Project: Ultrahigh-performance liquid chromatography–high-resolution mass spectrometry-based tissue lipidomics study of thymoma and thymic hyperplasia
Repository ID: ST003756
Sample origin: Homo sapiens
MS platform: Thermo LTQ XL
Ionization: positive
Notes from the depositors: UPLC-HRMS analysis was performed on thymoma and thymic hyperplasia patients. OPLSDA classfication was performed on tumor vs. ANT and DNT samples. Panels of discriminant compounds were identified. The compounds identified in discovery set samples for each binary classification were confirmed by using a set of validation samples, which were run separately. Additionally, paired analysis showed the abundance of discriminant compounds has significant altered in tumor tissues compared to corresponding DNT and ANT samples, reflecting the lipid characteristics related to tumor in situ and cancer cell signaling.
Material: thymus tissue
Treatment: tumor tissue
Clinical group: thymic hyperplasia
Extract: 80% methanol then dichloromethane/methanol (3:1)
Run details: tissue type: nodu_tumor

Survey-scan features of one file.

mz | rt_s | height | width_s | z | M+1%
664.585 | 852 | 2.7e4 | 8 | 1 | 40
692.616 | 852 | 1.8e4 | 9 | 1 | 47
800.650 | 852 | 8.8e3 | 14 | - | -
736.540 | 852 | 4.0e3 | 25 | - | -
516.424 | 853 | 2.3e4 | 42 | 1 | 28
802.674 | 853 | 1.4e4 | 7 | 1 | 50
848.694 | 853 | 6.9e3 | 19 | - | -
760.582 | 853 | 4.3e3 | 16 | - | -
852.679 | 854 | 9.5e3 | 8 | 1 | 56
790.556 | 854 | 7.3e3 | 32 | - | -
874.709 | 854 | 5.2e3 | 21 | - | -
640.574 | 854 | 5.1e3 | 10 | - | -
844.699 | 854 | 4.8e3 | 9 | 1 | 61
716.637 | 855 | 2.2e4 | 7 | 1 | 38
766.653 | 855 | 9.1e3 | 15 | - | -
628.548 | 855 | 8.2e3 | 82 | - | -
630.616 | 855 | 6.4e3 | 7 | - | -
738.621 | 855 | 5.5e3 | 22 | 1 | 45
1070.779 | 855 | 4.5e3 | 7 | - | -
675.673 | 855 | 4.3e3 | 6 | - | -
954.774 | 855 | 4.3e3 | 20 | 1 | 52
1042.750 | 855 | 4.1e3 | 7 | - | -
951.631 | 856 | 6.9e3 | 12 | 1 | 64
488.392 | 856 | 5.9e3 | 39 | 1 | 36
836.687 | 856 | 3.3e3 | 19 | - | -
883.645 | 857 | 4.9e4 | 8 | 1 | 51
835.662 | 857 | 3.0e4 | 13 | 1 | 47
688.606 | 857 | 9.9e3 | 10 | 1 | 49
825.658 | 857 | 9.6e3 | 7 | 2 | 107
876.725 | 857 | 4.2e3 | 23 | - | -
972.730 | 858 | 1.5e4 | 8 | 1 | 63
732.588 | 858 | 8.6e3 | 10 | 1 | 46
203.423 | 858 | 7.9e3 | 15 | - | -
1017.623 | 858 | 6.5e3 | 16 | 1 | 71
813.904 | 858 | 4.4e3 | 4 | - | -
203.674 | 858 | 3.8e3 | 14 | - | -
191.085 | 858 | 3.4e3 | 10 | - | -
814.818 | 858 | 3.3e3 | 5 | - | -
790.630 | 860 | 6.7e4 | 7 | 1 | 40
813.635 | 860 | 1.3e4 | 10 | 1 | 59
813.617 | 860 | 1.2e4 | 9 | 1 | 51
812.653 | 860 | 9.8e3 | 10 | 2 | 62
814.750 | 860 | 7.2e3 | 13 | - | -
892.676 | 860 | 3.9e3 | 6 | 1 | 85
926.619 | 860 | 3.2e3 | 9 | - | -
787.606 | 861 | 1.0e4 | 8 | 1 | 53
196.791 | 861 | 9.8e3 | 18 | - | -
787.592 | 861 | 6.9e3 | 13 | - | -
788.743 | 861 | 6.0e3 | 4 | - | -
787.476 | 861 | 3.9e3 | 6 | - | -
849.698 | 861 | 3.8e3 | 22 | - | -
846.679 | 861 | 3.2e3 | 15 | - | -
594.580 | 862 | 6.7e4 | 7 | 1 | 31
826.673 | 862 | 1.4e4 | 7 | 1 | 40
800.146 | 862 | 1.1e4 | 6 | - | -
843.662 | 862 | 7.6e3 | 9 | - | -
494.563 | 862 | 7.0e3 | 28 | - | -
198.682 | 862 | 5.3e3 | 13 | - | -
857.629 | 863 | 4.6e4 | 9 | 1 | 44
809.648 | 863 | 3.0e4 | 9 | 1 | 40
788.695 | 863 | 2.6e4 | 7 | 1 | 18
632.631 | 863 | 1.9e4 | 7 | 1 | 39
788.633 | 863 | 1.4e4 | 10 | 1 | 27
198.689 | 863 | 6.7e3 | 6 | - | -
925.615 | 863 | 6.7e3 | 7 | - | -
799.644 | 863 | 6.2e3 | 6 | - | -
866.659 | 863 | 5.4e3 | 8 | 1 | 57
819.689 | 863 | 5.4e3 | 7 | - | -
158.081 | 863 | 3.7e3 | 19 | - | -
197.170 | 863 | 3.7e3 | 7 | - | -
918.735 | 863 | 3.3e3 | 39 | - | -
839.697 | 864 | 5.8e4 | 8 | 1 | 48
691.669 | 864 | 3.3e4 | 7 | 1 | 44
946.715 | 864 | 3.1e4 | 7 | 1 | 53
639.638 | 864 | 1.5e4 | 8 | 1 | 48
196.920 | 864 | 8.1e3 | 9 | - | -
788.724 | 864 | 6.6e3 | 8 | - | -
198.686 | 864 | 6.4e3 | 22 | - | -
628.597 | 864 | 6.2e3 | 6 | - | -
991.607 | 864 | 5.2e3 | 10 | - | -
794.729 | 864 | 5.1e3 | 27 | - | -
429.354 | 864 | 4.4e3 | 14 | - | -
618.268 | 864 | 3.6e3 | 14 | - | -
945.754 | 864 | 3.4e3 | 31 | - | -
966.042 | 864 | 3.3e3 | 14 | - | -
787.710 | 865 | 1.9e4 | 7 | - | -
787.623 | 865 | 1.4e4 | 7 | 1 | 47
813.741 | 865 | 6.8e3 | 9 | - | -
654.564 | 865 | 6.4e3 | 22 | - | -
787.748 | 865 | 6.2e3 | 10 | - | -
787.581 | 865 | 5.5e3 | 8 | - | -
787.495 | 865 | 4.1e3 | 8 | - | -
808.663 | 865 | 3.8e3 | 28 | - | -
800.658 | 866 | 1.0e4 | 7 | 1 | 45
196.791 | 866 | 9.1e3 | 4 | - | -
602.583 | 866 | 7.1e3 | 8 | - | -
692.617 | 866 | 3.5e3 | 7 | - | -
665.653 | 867 | 6.1e4 | 6 | 1 | 30
858.697 | 867 | 3.2e3 | 5 | - | -
813.767 | 868 | 5.5e3 | 9 | - | -
240.268 | 868 | 5.3e3 | 7 | - | -
125.070 | 868 | 5.3e3 | 23 | - | -
686.553 | 868 | 4.3e3 | 41 | 1 | 57
924.741 | 869 | 4.0e4 | 6 | 1 | 53
896.709 | 869 | 1.8e4 | 6 | 1 | 61
504.511 | 869 | 1.7e4 | 10 | 1 | 29
902.740 | 869 | 9.0e3 | 14 | - | -
752.637 | 869 | 6.7e3 | 14 | 1 | 68
531.530 | 869 | 4.4e3 | 18 | - | -
544.455 | 870 | 1.8e4 | 52 | 1 | 41
973.786 | 870 | 5.7e3 | 39 | - | -
964.813 | 870 | 4.9e3 | 15 | 1 | 84
962.760 | 870 | 3.8e3 | 41 | - | -
862.709 | 870 | 3.4e3 | 11 | - | -
124.039 | 870 | 3.1e3 | 38 | - | -
622.611 | 871 | 4.2e4 | 7 | 1 | 33
698.253 | 871 | 3.9e4 | 8 | 1 | 47
928.756 | 871 | 2.2e4 | 14 | 1 | 66
780.669 | 871 | 1.2e4 | 10 | 1 | 49
530.527 | 871 | 7.8e3 | 16 | - | -
868.675 | 871 | 5.3e3 | 10 | - | -
900.725 | 871 | 4.1e3 | 37 | - | -
779.656 | 871 | 3.6e3 | 13 | - | -
626.569 | 871 | 3.5e3 | 29 | - | -
636.646 | 871 | 3.4e3 | 14 | - | -
988.775 | 871 | 3.3e3 | 21 | - | -
842.659 | 872 | 1.4e4 | 7 | - | -
470.418 | 872 | 5.5e3 | 49 | - | -
855.735 | 872 | 3.8e3 | 7 | - | -
250.955 | 873 | 5.4e4 | 368 | - | -
810.679 | 873 | 3.2e4 | 8 | 1 | 58
800.613 | 873 | 2.9e4 | 7 | 1 | 36
139.122 | 873 | 1.6e4 | 26 | - | -
806.683 | 873 | 1.5e4 | 10 | - | -
680.579 | 873 | 1.4e4 | 7 | 1 | 35
632.606 | 873 | 6.3e3 | 33 | - | -
1016.844 | 873 | 4.7e3 | 14 | 1 | 54
935.806 | 873 | 3.6e3 | 8 | - | -
827.697 | 874 | 4.0e4 | 8 | 1 | 40
956.788 | 874 | 3.9e4 | 10 | 1 | 55
708.611 | 874 | 3.1e4 | 6 | 1 | 31
954.771 | 874 | 1.4e4 | 20 | 1 | 50
972.782 | 874 | 7.9e3 | 32 | - | -
778.653 | 874 | 7.2e3 | 14 | - | -
777.778 | 874 | 4.3e3 | 9 | 1 | 76
936.783 | 874 | 3.2e3 | 9 | - | -
774.598 | 875 | 4.6e4 | 8 | 1 | 40
924.783 | 875 | 1.4e4 | 13 | 1 | 63
990.829 | 875 | 1.1e4 | 12 | 1 | 56
944.751 | 875 | 5.4e3 | 29 | - | -
998.797 | 875 | 4.6e3 | 38 | - | -
374.361 | 875 | 4.3e3 | 60 | - | -
158.117 | 875 | 3.3e3 | 141 | - | -
754.654 | 875 | 3.3e3 | 29 | - | -
572.486 | 876 | 1.4e4 | 25 | 1 | 37
952.815 | 876 | 1.4e4 | 10 | 1 | 67
734.626 | 876 | 1.1e4 | 6 | 1 | 61
824.612 | 876 | 9.7e3 | 6 | 1 | 37
718.595 | 876 | 8.1e3 | 30 | 1 | 48
807.687 | 876 | 7.2e3 | 11 | - | -
962.797 | 876 | 6.9e3 | 11 | 1 | 68
706.595 | 876 | 5.5e3 | 7 | - | -
760.641 | 876 | 5.5e3 | 6 | 1 | 38
312.016 | 876 | 5.3e3 | 96 | - | -
990.793 | 876 | 4.5e3 | 30 | - | -
741.640 | 876 | 3.4e3 | 23 | - | -
806.645 | 876 | 3.1e3 | 7 | - | -
784.665 | 878 | 7.0e4 | 5 | 1 | 35
522.595 | 878 | 2.3e4 | 22 | 1 | 31
660.638 | 878 | 2.3e4 | 30 | 1 | 45
768.669 | 878 | 9.1e3 | 14 | 1 | 57
658.622 | 878 | 6.3e3 | 17 | - | -
673.537 | 878 | 5.9e3 | 32 | - | -
832.698 | 878 | 4.3e3 | 14 | - | -
970.767 | 878 | 3.5e3 | 40 | 1 | 66
638.652 | 878 | 3.3e3 | 20 | - | -
194.117 | 878 | 3.1e3 | 93 | - | -
950.798 | 879 | 2.3e4 | 14 | - | -
635.642 | 879 | 7.0e3 | 17 | - | -
1046.779 | 879 | 4.5e3 | 14 | 1 | 97
1018.749 | 879 | 4.3e3 | 19 | 1 | 80
988.813 | 879 | 4.1e3 | 10 | - | -
794.685 | 880 | 7.0e4 | 10 | 1 | 42
766.653 | 880 | 2.4e4 | 12 | 1 | 55
532.543 | 880 | 1.7e4 | 10 | 1 | 35
609.627 | 880 | 1.5e4 | 11 | 1 | 41
740.637 | 881 | 5.9e3 | 26 | - | -
549.569 | 881 | 4.3e3 | 7 | - | -
822.719 | 881 | 3.5e3 | 8 | - | -
268.299 | 881 | 3.5e3 | 10 | - | -
854.743 | 881 | 3.3e3 | 10 | - | -
815.676 | 882 | 5.3e3 | 12 | - | -
634.622 | 882 | 5.0e3 | 18 | - | -
834.156 | 882 | 4.1e3 | 5 | - | -
130.122 | 882 | 3.2e3 | 30 | - | -
820.701 | 883 | 5.4e4 | 10 | 1 | 44
792.668 | 883 | 2.2e4 | 13 | 1 | 49
883.247 | 883 | 1.7e4 | 6 | 1 | 74
951.801 | 883 | 1.2e4 | 15 | - | -
978.829 | 883 | 1.1e4 | 15 | 1 | 60
